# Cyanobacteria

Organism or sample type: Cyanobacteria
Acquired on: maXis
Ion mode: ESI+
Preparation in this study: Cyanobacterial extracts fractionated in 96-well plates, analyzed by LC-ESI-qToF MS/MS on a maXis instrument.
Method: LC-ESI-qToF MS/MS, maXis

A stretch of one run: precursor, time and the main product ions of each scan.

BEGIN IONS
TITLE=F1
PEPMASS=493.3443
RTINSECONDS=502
490.3229 86
479.4359 59
449.2131 75
448.3070 135
447.3047 600
446.3268 78
445.3232 182
363.2478 88
353.7610 58
349.2688 57
346.2415 88
345.2391 178
336.2603 64
319.2170 91
316.1967 64
315.1903 546
303.2279 98
301.2097 60
287.2509 65
276.1615 203
275.2108 62
275.1593 999
251.1750 58
248.1345 65
247.1634 78
247.1250 55
241.1562 62
234.1548 107
223.1239 87
194.1253 57
180.1102 58
149.1297 55
147.1243 62
133.0669 71
131.0818 82
131.0499 55
END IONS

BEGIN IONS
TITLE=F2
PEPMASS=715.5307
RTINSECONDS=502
671.4846 27
665.3226 28
497.2943 29
461.2543 31
453.2713 27
437.2147 27
415.2487 27
395.2542 92
393.2409 30
379.2828 26
379.2441 37
372.2565 88
371.3488 28
371.2525 340
370.2416 334
369.2389 999
366.2755 33
365.2651 45
347.2655 28
345.2435 101
331.1846 37
324.2591 36
319.2177 54
317.2120 31
317.1234 34
314.2242 28
309.1632 47
295.1529 47
263.1606 36
251.1592 36
223.1299 44
214.0434 28
180.1097 26
161.0933 37
143.0835 49
87.9467 28
END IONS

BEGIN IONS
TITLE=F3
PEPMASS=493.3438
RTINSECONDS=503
491.2625 92
461.2969 92
448.3117 142
447.3063 986
446.3282 209
445.3260 198
432.3391 94
425.3048 101
400.2606 94
386.2401 92
374.2613 97
363.2510 164
346.2513 280
345.2384 242
343.2194 94
316.1969 379
315.1903 815
291.1532 103
288.9228 146
276.1620 274
275.1620 999
273.1810 96
249.1409 180
249.0349 96
245.1779 101
235.1360 157
234.8566 90
234.1581 184
233.1468 108
223.1295 141
209.1163 126
194.1259 123
175.1102 166
166.0921 96
137.0559 166
109.1029 94
END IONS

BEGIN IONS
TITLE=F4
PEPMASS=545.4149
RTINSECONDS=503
543.3516 849
543.2858 629
542.3602 904
530.3730 602
507.4906 767
501.3148 643
500.4010 589
497.3197 999
415.2567 616
413.2235 575
403.2482 794
373.2110 794
359.2192 807
355.2184 616
352.2093 575
345.2473 629
319.2177 616
318.1839 712
313.1737 739
301.1730 602
294.1622 616
291.1867 575
275.1593 575
259.1316 616
254.1610 657
251.1624 616
224.1311 589
218.1240 657
213.0924 629
213.0546 780
210.0704 780
207.1330 589
207.0986 657
201.0747 712
155.0835 629
133.1001 561
END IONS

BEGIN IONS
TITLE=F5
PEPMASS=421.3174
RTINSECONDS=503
419.2616 35
418.3045 21
407.3105 19
401.3204 20
389.2652 18
376.2890 20
375.2915 18
372.2774 20
365.2628 17
363.2452 66
347.2531 49
346.2459 78
345.2435 42
289.1759 48
277.1666 29
276.1639 142
275.1603 999
274.9600 19
269.1471 19
259.2029 26
256.1286 28
253.1753 18
249.1629 20
247.1626 40
234.1566 30
233.1488 59
221.1470 19
194.1208 17
167.0321 27
159.1142 19
153.8148 17
151.0801 18
146.9795 17
132.1022 24
114.0997 20
107.0857 19
END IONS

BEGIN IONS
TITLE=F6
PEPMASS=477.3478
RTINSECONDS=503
474.3265 111
457.3306 81
432.3135 109
391.2072 110
363.2497 88
361.2451 60
361.2031 61
347.2561 65
346.2437 102
345.2269 84
342.2125 59
333.2382 61
327.2244 98
303.1829 72
291.1542 91
289.1778 77
285.1434 79
276.1588 223
275.1619 999
272.1524 95
247.1626 92
237.1831 63
235.1393 61
233.1093 75
223.1342 64
221.1499 64
207.0671 64
205.1587 63
203.0690 59
197.0681 65
192.0910 61
184.1164 70
170.0573 67
149.1491 57
131.0818 61
105.0669 59
END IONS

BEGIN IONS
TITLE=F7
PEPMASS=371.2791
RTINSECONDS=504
369.2393 999
364.9607 14
353.2332 15
343.2108 17
333.1982 14
273.2006 17
267.2145 26
250.1698 16
181.0992 14
149.1223 16
147.1195 15
143.0399 16
103.0612 16
END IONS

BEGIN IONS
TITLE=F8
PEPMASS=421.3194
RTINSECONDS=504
419.2794 23
418.3130 12
378.2330 16
364.2552 13
363.2509 33
347.2473 19
346.2446 75
345.2350 41
303.1935 15
297.1356 11
289.1770 11
277.1672 17
276.1646 154
275.1611 999
259.2099 11
248.1651 12
247.1655 80
234.1524 20
233.1522 37
212.8948 10
209.1484 10
189.1244 15
END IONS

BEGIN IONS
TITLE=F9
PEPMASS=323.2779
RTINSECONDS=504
321.2373 164
321.1404 63
305.2477 176
303.2262 91
280.2325 83
279.2317 175
278.2152 157
277.2155 999
275.2003 196
261.2159 70
259.2017 193
257.1853 123
241.1957 177
219.1764 104
199.1319 108
196.8725 67
193.1626 85
186.1417 62
179.1425 101
175.1140 86
173.1280 108
161.1321 187
159.1164 95
155.1082 75
151.1118 169
149.1335 104
149.0949 82
148.1155 102
145.1009 82
139.0890 75
133.1036 88
131.0822 85
125.0980 63
119.0824 83
109.1016 92
107.0847 103
END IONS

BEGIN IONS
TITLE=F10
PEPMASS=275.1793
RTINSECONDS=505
273.1762 524
273.1424 853
273.0987 488
258.1262 427
254.0571 889
236.1483 524
236.0474 512
231.1809 573
228.2252 585
219.0684 488
213.9210 475
189.1676 682
178.0963 463
174.0168 500
168.2146 536
163.1405 646
144.0795 427
138.0972 524
137.1377 999
135.1339 597
132.0930 609
128.0600 634
109.1008 488
107.9668 670
107.0507 488
105.0689 743
END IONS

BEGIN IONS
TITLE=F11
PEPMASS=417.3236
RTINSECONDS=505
415.2834 67
414.3014 53
408.7132 54
363.2508 94
346.2422 208
345.2301 55
325.2869 67
324.2669 60
320.2566 58
315.1913 52
310.1980 56
308.2616 129
307.2585 155
292.2369 60
278.2236 55
277.1123 59
275.1618 999
265.2144 59
259.2102 135
247.1592 86
233.1475 156
220.1212 55
207.2160 69
190.1295 53
188.1699 58
183.9625 72
171.1189 55
164.1231 61
151.1505 56
149.1272 61
146.0689 58
139.1069 60
135.1130 106
133.1036 61
109.0992 53
107.0848 60
END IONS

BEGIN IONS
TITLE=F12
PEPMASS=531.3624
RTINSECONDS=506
529.3471 411
493.0032 101
488.3415 227
487.3354 652
486.3233 713
485.3231 823
483.3413 160
471.2617 113
459.2987 115
430.3097 99
388.2538 99
376.2465 111
371.2508 126
370.2830 120
370.2472 302
369.2369 383
346.2331 136
317.2036 136
316.2079 166
315.1916 195
313.1772 101
300.1628 310
299.1594 999
289.1832 120
288.1669 132
287.1603 122
279.1866 97
273.1485 458
260.1732 107
258.1613 107
225.1660 99
217.1158 172
202.1371 99
201.1311 113
151.0703 120
136.0608 142
END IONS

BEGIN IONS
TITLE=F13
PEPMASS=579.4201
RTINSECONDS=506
577.3335 75
560.4296 74
533.3821 93
463.2050 90
451.1848 72
445.2864 77
393.1815 79
382.1716 75
365.2602 135
363.2498 125
362.2422 259
361.2307 228
359.2230 87
347.2650 78
345.2392 119
333.2008 91
331.2214 138
317.2048 75
315.1560 75
307.1981 81
292.1610 290
291.1562 999
274.0763 77
273.1776 99
249.1410 155
239.1224 112
223.1325 193
212.0913 78
210.1021 77
191.1048 199
180.1123 90
179.1175 85
157.0948 71
154.0567 77
131.0863 77
108.0537 79
END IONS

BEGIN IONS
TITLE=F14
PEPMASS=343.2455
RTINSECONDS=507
341.2669 877
341.2132 899
341.1199 466
333.1109 522
326.1776 488
325.2721 822
294.2167 566
289.1798 500
281.2252 466
280.2316 500
279.2282 444
276.1458 500
268.1195 522
266.1063 477
263.1947 533
259.1694 488
255.2312 666
253.2386 622
247.1698 455
240.2294 488
237.1983 488
233.1456 500
225.1301 488
173.1306 932
167.1040 588
165.0652 511
163.1405 444
161.0957 466
156.1161 633
155.1107 588
145.1003 999
143.0875 477
140.1510 622
123.1160 533
109.0946 544
95.0823 544
END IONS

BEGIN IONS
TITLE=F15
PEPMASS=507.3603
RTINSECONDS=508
474.3209 22
464.3275 32
463.3281 41
462.3249 301
461.3230 805
459.3115 34
371.2528 30
365.2105 23
364.2531 23
363.2472 108
361.2417 21
348.2524 48
347.2555 104
346.2461 212
345.2377 124
339.1968 25
316.1814 25
315.1881 28
303.2278 24
290.1790 25
289.1816 35
283.1039 25
277.1674 41
276.1634 161
275.1603 999
263.1538 31
259.2043 27
249.1448 39
247.1673 120
234.1549 48
233.1510 41
227.1112 33
219.1450 25
189.1246 32
173.0932 24
119.0846 21
END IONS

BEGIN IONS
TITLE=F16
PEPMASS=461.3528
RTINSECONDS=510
459.3092 999
442.3477 208
440.2324 230
424.2753 200
423.2470 221
413.3044 191
395.2124 230
379.4029 191
361.1841 213
360.2619 213
359.2164 221
353.1660 196
333.2055 281
327.2274 200
324.1932 179
303.1932 251
301.1972 183
290.1418 191
275.1613 264
275.1017 349
249.1386 174
241.1593 238
240.1775 196
226.1765 174
223.1252 302
218.1181 208
212.0044 191
196.0999 238
195.0938 281
194.1319 225
187.1177 191
179.0723 196
170.2183 221
145.0965 200
136.1096 213
135.0784 213
END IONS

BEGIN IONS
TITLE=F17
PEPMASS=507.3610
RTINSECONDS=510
505.3919 16
505.3238 15
463.3318 40
462.3253 179
461.3223 897
378.2390 16
367.2339 15
364.2514 25
363.2470 42
361.2316 15
348.2576 21
347.2513 53
346.2455 180
345.2377 107
315.1932 21
294.2271 15
277.1648 39
276.1636 170
275.1604 999
274.1824 18
262.3154 15
249.1443 63
247.1639 40
236.1346 14
233.1501 26
220.1545 14
199.1239 20
196.0999 14
193.1184 18
190.1313 24
189.1233 15
186.1200 14
183.0613 16
162.1008 14
149.0373 16
110.0337 16
END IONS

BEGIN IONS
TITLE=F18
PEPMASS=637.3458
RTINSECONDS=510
635.4230 389
634.3944 329
634.3417 425
633.4158 359
606.4012 317
582.2509 497
581.2429 873
543.3311 455
525.1812 491
469.1106 473
394.0843 377
393.0828 796
387.2340 323
371.2569 568
362.9178 311
362.1643 371
349.2007 383
337.1256 335
337.0233 999
310.1690 347
309.1620 975
299.1458 329
291.1593 532
289.1752 371
288.1385 502
283.1072 539
276.1657 311
275.1712 323
269.0916 341
263.1573 329
247.1261 413
223.1279 347
191.1010 317
191.0691 371
147.1142 335
127.0531 323
END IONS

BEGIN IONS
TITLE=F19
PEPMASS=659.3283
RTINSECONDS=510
657.4318 635
657.3875 939
641.3657 358
547.4049 351
526.3066 378
399.2142 506
383.2107 385
377.2199 419
361.2430 527
359.2489 331
347.2571 999
339.1712 331
333.2449 628
331.1525 412
329.1675 615
325.1039 351
321.1662 338
321.1298 513
315.1939 480
301.2144 662
293.1869 351
275.1622 331
259.1279 392
249.1417 567
243.7218 331
237.1095 378
235.1372 371
232.1744 358
223.1304 520
204.0883 331
198.0190 371
180.1017 405
174.1009 371
155.0909 439
149.0981 365
109.1050 351
END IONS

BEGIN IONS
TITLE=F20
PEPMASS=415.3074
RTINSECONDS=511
399.8109 335
398.1692 307
347.2594 391
333.0856 349
329.2397 370
329.1977 314
328.1979 999
327.3504 370
327.1935 803
323.2569 356
308.2670 321
307.1877 335
304.2341 384
303.1759 321
278.2265 356
272.1787 342
254.1610 335
243.2125 342
239.1547 342
224.1370 314
221.1114 321
189.1293 342
187.1095 314
185.1520 426
177.1230 328
173.1255 300
165.1266 335
164.9170 384
144.9982 307
138.9685 328
137.1377 349
135.1156 349
109.1092 349
107.0790 349
105.0675 377
56.9388 377
END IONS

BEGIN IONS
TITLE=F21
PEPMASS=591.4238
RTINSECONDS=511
589.3620 27
588.3617 19
547.3851 82
546.3816 294
545.5284 18
545.3796 999
543.3625 39
521.3421 16
504.3037 16
487.3350 17
395.2808 15
346.2404 72
345.2395 328
344.2307 70
343.2219 152
329.2100 22
317.1990 23
316.1952 118
315.1918 601
309.1700 15
275.1590 70
273.1844 37
271.1492 24
269.1329 59
265.1408 27
260.1744 18
257.1902 18
235.1277 22
234.1604 23
224.1337 36
223.1299 250
194.1246 27
159.1166 21
159.0822 23
150.0667 17
107.0507 16
END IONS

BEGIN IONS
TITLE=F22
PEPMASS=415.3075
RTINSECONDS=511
413.2784 124
411.7079 137
398.2846 213
397.2650 172
367.1577 127
355.2333 127
345.2358 170
328.1953 199
327.1913 999
316.1999 232
308.2615 121
307.2657 261
297.1837 245
287.0620 140
278.2165 188
277.2084 180
252.2010 121
249.1919 153
249.1448 129
246.1580 124
221.1588 132
208.8722 151
208.1499 159
206.1289 164
206.0603 124
205.0532 135
190.0554 145
177.1230 129
161.1337 153
156.9552 196
147.1194 137
141.0240 148
132.0724 124
119.0846 135
110.1029 135
82.1158 164
END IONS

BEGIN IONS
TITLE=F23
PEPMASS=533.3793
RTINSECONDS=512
531.3713 269
531.3248 102
530.3529 76
491.3080 71
488.3373 337
487.3358 999
486.3196 67
485.3254 154
363.2558 77
353.2183 56
345.2464 84
344.2323 112
343.2179 132
333.1973 64
323.2623 59
319.2264 58
316.1994 137
315.1909 646
275.1996 89
275.1596 202
274.1521 67
273.1827 84
248.1366 101
247.1714 61
247.1301 121
241.1747 73
234.1142 92
233.1146 150
195.1062 70
193.1349 57
182.0807 68
173.0940 59
149.0567 61
133.1013 77
109.0658 58
45.0450 70
END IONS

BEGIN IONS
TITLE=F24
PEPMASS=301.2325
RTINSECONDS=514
299.2118 662
299.1641 887
299.0824 662
298.7070 561
295.1717 516
287.2846 471
283.1659 606
279.1960 708
279.0171 516
269.1079 999
258.1870 550
257.2318 584
257.1883 999
241.0728 494
240.2269 516
237.1678 516
234.1557 460
230.8059 471
229.2033 539
225.1392 449
224.1475 483
212.1435 460
191.1434 561
167.1092 561
161.1337 561
157.0984 505
155.0860 584
149.1297 921
146.1026 516
145.0989 438
135.1119 595
133.1174 505
125.0602 460
123.1227 673
116.0809 528
109.1009 595
END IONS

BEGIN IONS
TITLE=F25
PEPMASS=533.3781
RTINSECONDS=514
531.3250 149
518.3295 81
489.3424 120
488.3429 776
487.3386 999
486.3211 121
485.3197 343
395.8021 84
370.2315 107
344.2271 188
343.2240 164
321.2440 138
317.2050 125
316.1987 109
315.1913 895
305.2307 82
303.2289 88
276.1646 107
275.1617 249
273.1915 118
273.1564 85
271.2065 128
260.1324 106
259.1266 407
247.1337 84
236.1331 93
234.1593 100
233.1149 199
218.1265 191
211.0878 117
194.1236 127
192.1087 137
180.0750 78
177.0992 84
133.0623 85
119.0477 89
END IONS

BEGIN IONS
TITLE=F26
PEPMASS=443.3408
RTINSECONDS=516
441.2717 898
411.2561 582
404.2756 331
399.2167 302
375.2900 417
370.2404 359
369.2500 331
365.2763 395
363.2557 316
344.2622 366
341.2007 323
332.2659 841
331.2589 424
329.2360 288
329.1385 316
327.2134 302
295.1766 302
290.1891 323
281.1484 359
280.8815 316
255.1723 827
226.1165 345
220.1067 309
219.0971 999
218.1263 388
213.0225 424
210.0813 366
204.1110 302
178.0959 604
175.1448 352
149.0980 316
131.0863 359
122.1112 323
117.0434 366
110.0298 302
105.0648 316
END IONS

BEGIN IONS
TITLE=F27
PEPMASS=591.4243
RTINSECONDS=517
589.3744 23
574.3832 17
547.3870 58
546.3822 335
545.3779 999
490.3188 20
489.3170 36
435.3079 67
395.2731 67
391.2360 19
347.2457 29
346.2412 103
345.2396 353
344.2283 56
343.2229 122
321.2479 20
318.1801 25
317.2154 20
316.1941 49
315.1920 356
301.2143 21
289.1729 24
276.1648 52
275.1605 349
269.1345 28
248.1718 25
247.1685 20
235.1675 20
235.1304 38
234.1573 114
233.1464 19
224.1345 27
223.1299 152
209.1098 22
194.1281 36
173.0971 39
END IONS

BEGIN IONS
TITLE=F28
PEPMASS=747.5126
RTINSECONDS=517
745.4422 401
743.4491 188
699.4312 175
649.3892 213
425.2216 220
395.2360 202
393.2224 267
377.2306 531
376.2120 186
375.2151 405
360.2180 224
359.2158 999
347.2160 282
347.1826 350
346.2108 220
335.1834 195
331.1870 260
329.1660 322
325.1600 526
319.1902 197
318.1766 164
317.1587 188
315.2160 184
307.1552 164
295.1483 202
292.1552 237
291.1513 168
289.1771 262
277.1456 229
263.1647 352
261.1444 235
249.1467 267
223.1275 679
217.1581 179
207.0985 172
205.0829 166
END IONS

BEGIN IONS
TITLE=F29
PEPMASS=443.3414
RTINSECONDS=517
441.7556 520
441.2589 999
441.2140 467
435.2277 520
425.3333 446
403.9236 457
387.2560 722
377.2313 500
371.2510 722
370.2430 457
369.2302 478
357.2013 467
331.1948 584
322.6971 552
313.1814 457
285.0794 435
281.1684 446
279.6921 500
261.1788 531
255.1698 967
233.1821 489
220.1024 691
219.1100 425
215.1393 478
214.1073 574
197.1322 467
187.8533 478
178.0971 744
170.0495 489
153.0875 457
149.0956 563
147.1218 563
138.0667 648
129.0708 531
123.0448 606
99.0068 595
END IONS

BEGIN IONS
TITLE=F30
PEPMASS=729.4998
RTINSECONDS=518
727.4473 546
726.4071 241
684.4490 273
683.4462 227
531.3448 224
383.2122 199
379.2443 218
378.2352 284
377.2280 440
375.2117 307
365.1899 265
361.2314 515
360.2248 514
359.2189 999
349.1947 336
347.1837 495
331.1896 248
330.2143 324
329.1683 218
319.2299 214
318.1785 229
315.1868 184
309.1650 286
279.1578 218
278.1456 381
275.1622 205
263.2024 205
263.1609 288
253.1386 199
250.1478 182
249.1440 237
235.1302 207
234.1574 191
223.1284 457
205.0834 191
163.0733 186
END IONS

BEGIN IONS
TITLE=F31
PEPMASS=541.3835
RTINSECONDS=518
539.3306 141
510.0084 90
507.5217 108
505.3453 101
499.3463 143
489.4702 95
457.3007 147
443.2780 107
404.7639 105
398.2643 94
369.2378 296
351.2201 90
348.2392 94
339.2004 134
333.2090 95
332.1876 125
331.2286 101
331.1815 127
323.2571 143
301.2178 92
299.1635 285
256.1636 90
244.1537 112
238.1126 226
237.1090 999
233.1517 145
207.1043 99
203.1013 125
194.1203 176
193.1203 582
189.0964 94
185.0734 97
171.1203 90
151.0409 97
147.1194 92
125.1046 97
END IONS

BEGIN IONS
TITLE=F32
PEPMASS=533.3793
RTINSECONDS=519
531.3476 200
515.3659 116
494.3251 91
488.3408 156
487.3369 610
486.3243 408
485.3212 748
389.2729 144
370.2514 96
369.2301 144
360.2429 100
359.2141 126
317.2088 147
315.1859 126
306.0934 93
305.2422 145
294.1655 103
283.0953 96
276.1622 161
275.1649 121
274.1487 91
259.1272 158
235.1294 207
234.1589 238
234.1251 149
232.0773 96
220.0996 133
219.0981 999
217.1053 107
211.0926 93
193.0768 95
184.1190 124
183.0701 98
181.1018 89
178.0961 144
132.0953 89
END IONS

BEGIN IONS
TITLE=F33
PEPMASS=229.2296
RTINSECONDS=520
221.1233 35
220.1921 56
219.1931 221
202.1864 146
201.2385 35
201.1838 999
201.1057 28
200.1248 39
199.1745 36
199.1071 39
186.9462 29
184.1164 40
183.1725 26
181.1180 26
168.1037 31
163.1456 54
159.1317 26
153.1294 25
145.1250 61
141.9875 30
139.1149 54
137.1237 34
133.9613 33
133.0990 36
131.1091 54
123.0808 39
111.1159 29
103.0765 104
100.9349 45
84.0731 35
END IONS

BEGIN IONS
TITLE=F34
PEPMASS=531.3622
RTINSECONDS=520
529.3369 112
528.3246 116
488.3463 126
487.4034 126
487.3371 332
486.3268 347
485.3217 999
373.2033 101
371.2546 108
370.2546 211
369.2443 157
363.2487 108
361.2333 128
343.2220 117
321.2368 92
315.1931 134
305.2391 92
303.2314 90
293.1738 182
275.1611 325
274.1928 101
251.1607 94
247.1314 168
235.1327 155
234.1549 191
224.1013 110
223.1330 177
220.1031 202
219.0981 580
215.8902 92
215.1381 242
178.0954 423
163.0668 112
133.0829 98
123.0896 103
122.0959 98
END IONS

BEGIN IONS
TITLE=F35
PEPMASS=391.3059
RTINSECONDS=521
389.2612 228
374.2787 141
373.2675 259
347.1893 84
329.2471 91
329.1776 86
305.2451 175
304.1891 172
303.1911 999
302.1831 106
291.1913 245
290.1825 110
286.2265 91
273.1832 100
267.0390 93
261.2282 86
261.1822 148
252.1663 108
251.1599 144
233.1185 101
230.1685 84
222.1514 112
221.1544 110
208.1424 96
203.1910 112
202.1287 89
193.0782 84
192.1137 101
189.1622 84
181.1287 122
181.0832 86
175.1076 127
173.1335 108
161.1363 94
156.0615 94
145.1013 88
END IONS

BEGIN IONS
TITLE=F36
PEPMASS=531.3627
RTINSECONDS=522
531.3671 218
529.3870 195
529.3411 149
499.2622 59
489.3513 62
487.3356 256
487.2322 68
486.3273 349
485.3220 999
407.2302 69
371.2621 84
370.2410 62
369.2420 145
334.1544 68
315.2011 87
303.2372 110
299.0839 58
293.1688 105
289.1867 58
277.2151 65
275.1911 58
275.1575 148
255.1668 145
253.1437 70
225.0915 58
220.1019 168
219.0969 182
211.0797 63
189.1622 65
189.0462 71
178.0967 121
177.1284 64
167.0707 70
162.1027 58
108.0744 61
105.0261 64
END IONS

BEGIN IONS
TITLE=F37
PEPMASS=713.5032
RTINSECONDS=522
711.4456 999
710.4248 337
709.4305 251
667.4121 239
665.4492 431
655.4172 286
569.3796 290
377.2245 313
375.2115 439
365.1739 251
360.2281 259
359.2144 729
358.2081 458
349.1965 329
347.2492 419
333.2000 306
331.2904 259
330.1692 329
329.1696 932
309.1609 317
305.2028 294
305.1316 266
303.1576 270
301.1780 588
293.2013 231
287.1585 255
275.1579 329
271.1390 235
239.1702 278
223.1268 290
206.0833 231
187.0734 447
171.1100 239
163.0364 243
157.0886 231
134.1134 231
END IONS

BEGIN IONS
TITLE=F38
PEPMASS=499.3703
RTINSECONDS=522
497.3613 566
497.3232 535
496.8246 385
496.3289 645
485.3186 409
479.7844 425
445.2935 905
435.3067 378
434.4352 409
431.2746 550
427.2727 378
381.1530 464
360.2329 378
333.1400 378
331.2256 724
320.6770 441
315.1930 708
307.2617 999
301.1944 488
276.2086 409
275.1583 653
273.1842 409
260.2181 496
234.1586 378
233.1518 629
231.1335 849
230.1955 425
217.1170 378
190.1240 456
177.1600 724
175.1080 417
159.0790 456
149.0859 385
115.0817 488
109.0987 708
107.0836 370
END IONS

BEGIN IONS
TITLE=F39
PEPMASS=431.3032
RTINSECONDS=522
429.3000 999
428.2745 277
428.2193 290
415.2566 413
393.3275 271
390.0940 321
373.2647 271
371.2682 277
363.2899 271
359.2175 277
351.2836 271
346.2093 388
331.2141 302
310.9590 253
305.2453 370
295.2348 253
275.1612 561
248.1415 456
239.1639 271
226.9531 524
222.1542 290
222.1156 253
218.1197 321
217.1194 844
211.0261 253
205.9889 259
203.1136 573
165.0243 247
160.1097 290
158.9635 351
151.1143 302
147.0832 388
147.0417 450
142.0776 265
137.1307 302
127.1473 327
END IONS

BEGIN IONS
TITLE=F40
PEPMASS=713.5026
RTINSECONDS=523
711.4417 793
711.4318 287
710.4283 263
667.4304 244
666.4454 309
665.4387 171
653.4077 195
569.3800 257
513.3170 152
391.2307 154
377.2316 171
375.2050 254
373.1993 173
371.2589 168
359.2107 208
358.2135 282
357.2014 282
348.1874 184
347.1806 363
343.2220 162
331.1824 260
330.1762 225
329.1696 999
315.1911 384
303.1455 252
301.1808 669
297.1791 160
295.1527 154
291.1561 273
275.1568 208
251.1718 195
247.1359 149
216.1885 154
187.0697 187
173.0940 284
129.0686 165
END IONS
